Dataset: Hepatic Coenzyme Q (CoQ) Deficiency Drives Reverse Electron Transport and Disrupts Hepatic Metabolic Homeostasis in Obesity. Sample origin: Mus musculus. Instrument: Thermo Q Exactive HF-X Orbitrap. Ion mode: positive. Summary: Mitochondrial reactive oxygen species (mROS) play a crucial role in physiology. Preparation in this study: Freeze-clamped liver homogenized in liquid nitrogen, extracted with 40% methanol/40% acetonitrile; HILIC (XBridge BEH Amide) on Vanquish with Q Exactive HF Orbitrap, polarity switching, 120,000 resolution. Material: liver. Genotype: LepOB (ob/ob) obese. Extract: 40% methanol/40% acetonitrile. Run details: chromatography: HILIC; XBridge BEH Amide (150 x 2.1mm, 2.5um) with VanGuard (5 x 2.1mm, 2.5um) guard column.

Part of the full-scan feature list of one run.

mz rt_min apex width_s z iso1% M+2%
220.971 3.19 2.2e5 30 - - -
140.002 3.21 6.7e6 134 - - -
180.979 3.21 1.2e6 41 - - -
262.982 3.21 9.3e5 38 - - -
105.954 3.21 7.7e5 87 - - -
186.009 3.21 6.5e5 27 1 7 44
344.985 3.21 2.2e5 37 - - -
181.029 3.24 3.3e6 143 - - -
200.023 3.24 5.9e5 143 - - -
186.996 3.24 4.4e5 38 - - -
123.965 3.26 4.1e5 87 - - -
137.046 3.31 2.8e5 7 - - -
160.076 3.31 2.7e5 10 1 11 -
179.035 3.43 1.2e6 47 1 4 42
162.009 3.43 3.1e5 56 1 4 43
254.136 3.43 2.1e5 10 1 12 -
232.155 3.45 8.8e6 10 1 12 1
210.989 3.45 3.9e5 12 1 6 -
135.003 3.47 1.4e6 11 1 3 -
211.039 3.47 3.1e5 10 1 7 -
198.989 3.66 2.6e5 40 - - -
188.071 3.72 5.7e5 7 1 12 -
205.097 3.74 4.7e5 8 1 12 -
222.005 3.74 2.4e5 42 1 8 -
220.971 3.76 2.1e5 41 - - -
180.979 3.79 1.1e6 42 - - -
144.982 3.86 9.4e6 88 1 4 47
166.086 3.86 2.0e6 8 1 10 -
104.993 3.86 1.8e6 42 - - -
103.956 3.86 1.6e6 88 - - -
120.081 3.86 1.3e6 8 1 8 -
262.982 3.86 9.4e5 39 - - -
186.996 3.86 5.3e5 40 - - -
132.102 4.05 3.1e6 10 1 6 -
86.097 4.05 1.1e6 10 1 6 -
176.066 4.05 4.2e5 8 1 5 -
188.054 4.05 2.8e5 8 1 7 -
121.966 4.10 9.1e5 85 - - -
233.915 4.16 1.0e6 88 - - -
235.913 4.16 8.5e5 88 - - -
